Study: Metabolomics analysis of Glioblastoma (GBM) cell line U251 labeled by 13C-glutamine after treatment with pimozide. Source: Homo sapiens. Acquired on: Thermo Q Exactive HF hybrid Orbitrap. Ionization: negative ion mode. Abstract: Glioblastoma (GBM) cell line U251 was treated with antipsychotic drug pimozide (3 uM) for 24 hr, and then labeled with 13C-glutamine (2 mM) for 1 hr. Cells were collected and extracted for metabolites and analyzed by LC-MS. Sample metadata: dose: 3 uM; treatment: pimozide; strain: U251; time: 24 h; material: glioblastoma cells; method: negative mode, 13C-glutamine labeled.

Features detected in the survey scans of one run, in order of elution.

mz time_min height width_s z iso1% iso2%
720.060 1.68 3.7e5 3 - - -
262.057 1.68 3.6e5 2 - - -
344.032 1.68 9.0e5 4 - - -
216.031 1.68 7.3e5 1 - - -
657.123 1.68 4.8e5 3 1 34 -
102.056 1.68 2.1e5 2 - - -
182.023 1.68 1.9e5 1 - - -
235.046 1.68 7.0e5 3 - - -
409.069 1.68 7.0e5 4 - - -
543.965 1.68 5.5e5 7 - - -
366.032 1.68 5.2e5 4 - - -
331.070 1.68 3.7e5 3 - - -
288.066 1.68 2.9e5 3 - - -
380.008 1.68 2.2e5 4 - - -
119.017 1.69 3.8e5 4 - - -
222.099 1.69 7.7e5 3 - - -
135.021 1.69 6.3e5 4 - - -
334.078 1.69 6.0e5 4 - - -
349.048 1.69 5.5e5 4 - - -
332.071 1.69 3.2e5 4 - - -
195.051 1.69 2.1e5 3 - - -
684.124 1.70 1.9e5 3 - - -
401.062 1.71 5.0e5 4 - - -
388.014 1.71 7.0e5 4 1 10 -
371.050 1.71 3.8e5 3 - - -
662.149 1.71 2.7e5 3 - - -
364.034 1.71 1.5e6 4 1 13 -
369.051 1.71 8.6e5 4 - - -
396.045 1.71 8.2e5 4 - - -
393.030 1.71 4.6e5 4 - - -
431.052 1.71 3.7e5 4 - - -
335.070 1.71 3.5e5 4 - - -
448.015 1.71 2.5e5 3 - - -
391.033 1.72 1.3e6 4 - - -
162.023 1.72 4.5e5 7 - - -
225.061 1.72 3.6e5 26 - - -
401.991 1.72 3.3e5 4 - - -
448.991 1.72 2.5e5 4 - - -
450.990 1.72 2.0e5 3 - - -
151.043 1.72 1.9e5 3 - - -
407.008 1.72 2.2e5 3 - - -
134.036 1.73 7.5e5 3 - - -
443.975 1.73 4.5e5 4 - - -
103.040 1.73 3.5e5 3 - - -
445.973 1.73 2.9e5 4 - - -
71.014 1.73 1.8e5 2 - - -
309.976 1.73 4.5e5 3 - - -
150.040 1.73 3.2e5 3 - - -
115.004 1.73 1.1e6 3 - - -
149.056 1.73 2.1e5 18 - - -
204.988 1.74 2.6e5 3 - - -
208.037 1.74 1.9e5 14 - - -
134.943 1.75 2.1e5 18 - - -
124.007 1.75 2.6e5 25 - - -
150.079 1.75 1.7e6 26 - - -
215.033 1.75 4.9e5 9 - - -
210.028 1.75 3.2e5 25 - - -
118.931 1.75 1.9e5 29 - - -
154.928 1.75 1.3e6 19 - - -
527.969 1.75 4.8e5 11 - - -
360.971 1.75 1.9e5 9 - - -
132.946 1.76 6.0e5 24 - - -
108.902 1.76 3.2e5 21 - - -
209.021 1.76 3.2e5 15 - - -
204.004 1.76 2.3e5 8 - - -
156.925 1.76 4.6e5 15 - - -
110.899 1.76 2.5e5 19 - - -
268.801 1.76 2.5e5 6 - - -
270.798 1.76 1.8e5 5 - - -
158.847 1.77 9.4e5 7 - - -
166.833 1.77 4.8e5 7 - - -
212.887 1.77 2.3e5 8 - - -
154.881 1.77 2.0e5 9 - - -
104.954 1.77 1.6e6 31 - - -
193.815 1.77 4.1e5 5 - - -
127.870 1.77 2.5e5 5 - - -
198.808 1.77 2.2e5 5 - - -
257.820 1.77 2.1e5 5 - - -
213.889 1.77 4.3e5 5 - - -
205.840 1.77 3.5e5 6 - - -
215.886 1.77 2.9e5 5 - - -
252.880 1.77 2.7e5 8 - - -
228.903 1.77 1.8e5 11 - - -
150.887 1.77 5.6e5 9 - - -
152.884 1.77 5.4e5 11 - - -
180.973 1.77 5.1e5 41 - - -
207.837 1.78 3.5e5 6 - - -
255.822 1.78 2.4e5 5 - - -
96.922 1.78 8.2e5 19 - - -
210.842 1.79 2.0e5 7 - - -
238.932 1.80 2.4e5 23 - - -
248.960 1.80 2.6e5 29 - - -
128.960 1.80 6.4e5 99 - - -
113.989 1.80 3.5e5 63 - - -
170.944 1.81 2.7e5 28 - - -
206.002 1.81 2.1e5 36 - - -
248.978 1.86 1.0e6 5 1 9 29
115.022 1.86 9.8e5 5 - - -
114.019 1.86 7.8e5 5 - - -
252.992 1.86 7.6e5 5 - - -
270.960 1.86 5.4e5 5 - - -
274.973 1.86 4.2e5 5 1 32 38
176.056 1.86 4.0e5 5 - - -
259.007 1.86 3.3e5 7 - - -
173.009 1.86 2.8e5 6 - - -
213.002 1.86 2.6e5 5 - - -
251.988 1.86 2.3e5 5 - - -
280.988 1.86 1.9e5 5 - - -
177.023 1.86 1.8e5 5 - - -
253.996 1.86 3.0e5 5 - - -
254.988 1.87 2.3e5 6 - - -
263.020 1.87 2.0e5 5 - - -
217.015 1.87 2.8e5 6 - - -
113.003 1.88 1.8e5 5 - - -
187.042 1.96 2.9e5 11 - - -
213.889 1.97 5.0e5 13 - - -
125.873 1.97 4.0e5 18 - - -
215.886 1.97 3.2e5 14 - - -
127.870 1.97 2.5e5 17 - - -
201.802 1.97 7.5e5 24 - - -
250.879 1.97 1.9e5 15 - - -
198.808 1.97 1.8e5 24 - - -
180.900 2.03 1.8e5 107 - - -
628.056 2.11 3.2e5 41 - - -
311.052 2.15 2.5e5 7 - - -
271.057 2.15 2.3e5 7 1 9 -
171.103 2.19 1.9e5 3 - - -
289.068 2.20 1.6e6 4 1 12 -
279.040 2.20 4.5e5 1 1 12 31
143.071 2.20 1.8e5 1 - - -
211.097 2.20 3.0e5 2 1 7 -
159.103 2.20 2.5e5 1 - - -
187.134 2.20 2.3e5 4 - - -
253.083 2.20 1.4e6 1 1 11 -
185.082 2.20 2.5e5 1 - - -
129.056 2.21 2.9e5 2 - - -
213.015 2.21 1.9e5 1 - - -
255.066 2.21 5.7e5 1 1 15 -
187.098 2.21 5.4e5 1 1 10 -
173.118 2.22 3.0e5 2 - - -
239.129 2.22 2.5e5 1 1 18 -
145.087 2.22 2.1e5 2 - - -
257.819 2.22 4.0e5 30 - - -
121.029 2.23 6.8e5 4 1 8 -
255.822 2.23 4.4e5 27 - - -
607.077 2.23 3.2e5 45 - - -
243.179 2.24 1.2e6 2 1 10 -
278.152 2.24 1.4e6 2 1 14 30
310.163 2.25 4.3e5 2 - - -
300.134 2.25 2.5e5 2 - - -
126.936 2.25 2.1e5 17 - - -
216.031 2.26 4.0e5 36 - - -
175.044 2.26 6.5e5 21 - - -
206.067 2.26 2.1e5 23 - - -
178.054 2.28 2.1e5 22 - - -
127.001 2.29 7.1e5 11 - - -
173.118 2.30 2.7e5 5 - - -
183.004 2.31 2.1e5 4 - - -
295.890 2.34 3.5e5 8 - - -
293.893 2.35 3.9e5 8 - - -
191.012 2.35 4.0e5 7 - - -
201.039 2.36 4.4e5 8 - - -
169.029 2.36 2.9e5 7 - - -
132.049 2.36 3.6e5 8 - - -
131.045 2.37 2.0e5 7 - - -
228.160 2.38 1.0e6 4 1 14 -
287.994 2.38 1.9e5 29 - - -
159.103 2.38 7.5e5 1 1 7 -
138.020 2.39 9.6e5 1 1 6 -
157.051 2.39 2.8e5 1 - - -
131.071 2.39 4.6e5 1 1 9 -
145.087 2.39 9.9e5 1 1 8 -
250.121 2.39 2.5e5 1 - - -
113.003 2.40 2.4e5 64 - - -
182.989 2.41 3.5e5 27 - - -
166.015 2.41 5.1e5 2 1 10 -
117.056 2.44 3.0e5 3 - - -
177.040 2.44 1.2e6 6 1 9 -
131.071 2.44 2.0e5 4 - - -
200.129 2.46 2.0e5 3 - - -
253.040 2.46 2.2e5 10 - - -
129.019 2.46 7.4e5 12 1 9 -
133.033 2.48 3.7e5 7 - - -
176.019 2.48 3.0e5 6 - - -
173.009 2.49 1.3e6 7 - - -
177.023 2.49 1.0e6 7 - - -
178.026 2.49 4.4e5 7 - - -
344.032 2.51 2.9e5 20 - - -
308.073 2.51 1.2e6 17 - - -
618.177 2.51 3.7e5 9 - - -
231.062 2.51 3.0e5 19 - - -
78.959 2.51 1.9e5 60 - - -
330.052 2.52 1.8e5 20 - - -
309.087 2.52 7.9e5 16 - - -
160.061 2.53 1.4e6 8 - - -
613.161 2.53 2.7e5 9 - - -
635.142 2.53 1.9e5 8 1 27 -
313.088 2.54 8.7e5 16 - - -
310.090 2.54 7.1e5 16 - - -
640.158 2.54 2.3e5 10 - - -
272.088 2.54 2.0e5 14 - - -
114.019 2.58 3.8e5 20 - - -
118.014 2.60 8.3e5 4 - - -
187.005 2.60 2.5e5 4 - - -
74.024 2.60 2.0e5 4 - - -
304.078 2.60 2.0e5 12 - - -
71.014 2.61 2.4e5 4 - - -
115.022 2.64 4.3e5 21 - - -
111.009 2.66 7.2e5 20 - - -
192.023 2.66 1.4e6 18 - - -
217.083 2.75 3.8e5 20 - - -
159.030 2.77 1.9e5 20 - - -
128.035 2.80 1.4e6 34 - - -
161.842 2.80 2.0e5 28 - - -
163.839 2.81 1.9e5 27 - - -
132.868 2.81 7.2e5 83 - - -
191.011 2.83 2.1e5 20 - - -
134.865 2.84 7.2e5 83 - - -
136.863 2.84 2.7e5 83 - - -
259.005 2.84 1.9e5 7 - - -
118.014 2.86 3.6e5 19 - - -
119.017 2.87 1.2e6 18 - - -
115.004 2.87 1.2e6 19 - - -
168.067 2.90 3.0e5 13 - - -
186.113 2.91 1.8e5 11 - - -
137.036 2.95 2.5e5 11 - - -
350.895 2.99 1.9e5 7 - - -
348.898 2.99 2.3e5 6 - - -
130.051 2.99 2.0e5 6 - - -
370.867 2.99 1.8e5 5 - - -
368.870 3.01 1.8e5 5 - - -
209.032 3.01 1.8e5 5 - - -
332.893 3.02 2.7e5 4 1 6 -
275.845 3.05 3.4e5 20 - - -
281.855 3.05 3.1e5 22 - - -
277.841 3.05 3.2e5 20 - - -
289.067 3.06 4.1e5 42 - - -
201.039 3.06 2.5e5 31 - - -
290.873 3.07 2.6e5 24 - - -
288.876 3.07 2.9e5 22 - - -
297.887 3.08 3.1e5 23 - - -
293.893 3.11 1.1e6 24 - - -
295.890 3.11 9.4e5 24 - - -
146.939 3.14 3.6e5 124 - - -
193.816 3.34 9.8e5 34 - - -
209.834 3.34 9.3e5 26 - - -
127.870 3.34 5.4e5 27 - - -
161.850 3.35 2.1e5 23 - - -
179.841 3.37 6.5e5 32 - - -
181.838 3.37 5.3e5 31 - - -
177.845 3.37 1.9e5 30 - - -
196.811 3.41 3.7e5 34 - - -
174.840 3.41 3.4e5 23 - - -
190.928 3.41 6.9e5 125 - - -
163.847 3.42 1.8e5 23 - - -
125.873 3.42 8.3e5 27 1 4 -
277.860 3.44 4.6e5 9 1 8 -
172.842 3.45 3.4e5 22 - - -
259.816 3.45 7.8e5 34 - - -
198.808 3.45 4.6e5 33 - - -
279.858 3.45 4.2e5 38 1 5 -
281.874 3.45 3.9e5 9 - - -
283.871 3.46 3.8e5 9 - - -
203.844 3.46 2.1e5 23 - - -
163.897 3.46 2.0e5 30 - - -
215.868 3.46 6.4e5 26 - - -
217.865 3.46 4.3e5 24 - - -
121.033 3.52 1.7e6 18 - - -
292.926 3.52 4.6e5 6 1 10 35
198.075 3.52 5.7e5 5 1 8 -
276.017 3.53 2.1e5 6 1 13 -
290.928 3.53 4.9e5 6 - - -
178.978 3.56 4.2e5 89 - - -
137.036 3.56 4.6e5 23 - - -
206.973 3.59 2.0e5 84 - - -
340.908 3.61 3.3e5 7 - - -
342.905 3.61 3.1e5 6 - - -
248.054 3.61 1.2e6 7 1 12 -
238.025 3.61 3.3e5 6 1 12 -
281.035 3.62 5.4e5 6 - - -
154.062 3.62 2.5e5 22 - - -
130.051 3.63 1.1e6 5 1 6 3
243.062 3.64 3.5e5 9 1 12 -
174.041 3.66 2.4e5 17 - - -
147.030 3.66 4.6e5 21 - - -
193.073 3.66 2.2e5 12 - - -
289.067 3.66 1.8e5 9 - - -
195.033 3.70 2.9e5 8 - - -
205.036 3.70 2.5e5 22 - - -
175.025 3.70 2.9e5 16 1 6 -
191.020 3.71 6.9e5 10 1 8 9
325.078 3.71 2.2e5 7 1 6 -
110.025 3.71 1.8e5 7 - - -
240.051 3.71 5.3e5 7 - - -
419.987 3.71 3.0e5 5 1 24 21
145.992 3.72 3.7e5 4 - - -
153.869 3.79 1.1e6 39 - - -
155.866 3.79 7.5e5 39 - - -
144.923 3.79 8.5e5 52 - - -
204.043 3.83 3.5e5 15 - - -
150.056 3.83 2.4e5 22 - - -
162.023 3.86 5.5e5 31 1 6 -
198.075 3.87 9.7e5 28 1 9 -
231.931 3.87 6.0e5 32 1 14 -
276.017 3.87 3.2e5 24 - - -
99.926 3.89 8.2e5 45 - - -
213.010 3.90 3.4e5 11 - - -
292.925 3.91 4.8e5 16 - - -
290.928 3.95 5.2e5 15 1 8 -
342.905 3.95 2.1e5 10 1 14 -
303.083 3.97 1.2e6 8 1 13 -
285.072 3.97 1.8e5 8 - - -
340.908 3.97 2.0e5 10 - - -
130.051 3.98 1.3e6 20 - - -
149.994 3.98 1.1e6 2 1 6 -
139.002 4.00 2.0e5 2 - - -
145.992 4.05 3.9e5 12 - - -
253.083 4.05 4.1e5 4 1 13 -
238.025 4.06 3.7e5 15 - - -
96.960 4.07 5.3e5 2 - - -
124.955 4.07 2.5e5 2 - - -
383.122 4.08 2.9e5 13 - - -
181.070 4.08 1.4e6 19 - - -
248.054 4.08 1.2e6 20 - - -
98.949 4.08 5.8e5 1 - - -
100.946 4.08 1.9e5 1 - - -
244.985 4.10 3.7e5 3 - - -
308.997 4.10 3.3e5 6 - - -
180.989 4.10 2.9e5 4 - - -
98.956 4.11 3.5e5 2 - - -
291.007 4.13 3.4e5 8 - - -
373.010 4.13 1.8e5 7 - - -
194.988 4.14 1.1e6 2 1 5 -
293.179 4.14 6.8e5 2 1 17 -
212.979 4.14 3.0e5 2 - - -
168.989 4.14 5.5e5 1 - - -
309.173 4.14 2.7e5 2 1 20 -
162.999 4.14 2.3e5 2 - - -
276.991 4.14 3.1e5 5 1 9 -
341.004 4.14 2.2e5 8 1 12 -
353.200 4.14 1.8e5 2 1 19 -
279.163 4.14 2.2e5 2 - - -
149.987 4.15 3.4e5 2 - - -
323.013 4.15 2.0e5 8 - - -
138.020 4.16 1.9e5 3 - - -
130.993 4.17 1.1e6 2 1 3 -
118.993 4.17 1.1e6 2 - - -
259.001 4.17 5.2e5 7 1 8 -
181.014 4.18 2.3e5 2 - - -
226.995 4.19 6.3e5 2 - - -
137.036 4.19 5.2e5 6 1 7 -
209.085 4.19 1.2e6 1 1 9 4
147.066 4.19 2.5e5 3 - - -
273.016 4.19 2.3e5 8 1 15 -
339.200 4.19 3.2e5 2 1 24 -
138.971 4.20 2.7e5 2 - - -
241.010 4.20 3.6e5 7 - - -
103.040 4.21 6.3e5 4 1 5 9
209.004 4.21 3.7e5 4 - - -
240.974 4.21 3.9e5 1 - - -
208.984 4.21 2.7e5 2 - - -
311.168 4.22 5.3e5 3 1 21 -
175.061 4.22 3.3e5 2 - - -
115.040 4.22 2.2e5 4 - - -
272.980 4.22 2.2e5 2 - - -
325.184 4.23 9.1e5 3 1 21 5
297.153 4.23 2.1e5 3 1 20 -
176.998 4.23 6.3e5 4 - - -
69.009 4.24 3.2e5 156 - - -
162.999 4.24 2.6e5 2 - - -
270.025 4.24 1.9e5 2 - - -
244.137 4.24 7.4e5 6 1 16 5
128.018 4.25 1.4e6 2 - - -
342.044 4.25 1.1e6 18 - - -
172.007 4.25 5.2e5 2 1 11 -
165.019 4.26 2.6e5 11 - - -
129.056 4.26 3.4e5 2 - - -
213.964 4.26 2.2e5 2 - - -
303.055 4.27 4.3e5 17 - - -
228.994 4.27 8.7e5 3 1 5 -
145.051 4.28 4.1e5 2 1 4 -
158.082 4.28 3.9e5 2 1 8 -
240.051 4.28 3.1e5 16 - - -
296.981 4.28 2.8e5 2 - - -
226.978 4.28 2.5e5 2 - - -
247.001 4.28 2.2e5 5 - - -
174.023 4.28 7.6e5 3 1 7 5
170.987 4.28 7.1e5 3 1 7 -
127.001 4.28 5.9e5 12 - - -
357.055 4.28 3.5e5 3 1 15 -
201.113 4.28 3.4e5 3 1 12 -
190.994 4.28 2.6e5 4 - - -
264.991 4.28 2.0e5 3 - - -
254.989 4.28 2.8e5 3 - - -
115.004 4.29 8.9e5 3 1 4 -
204.944 4.29 2.8e5 15 - - -
306.057 4.31 2.1e5 15 - - -
347.103 4.32 2.3e5 12 - - -
92.996 4.34 2.9e5 14 - - -
137.024 4.34 7.9e5 3 1 9 -
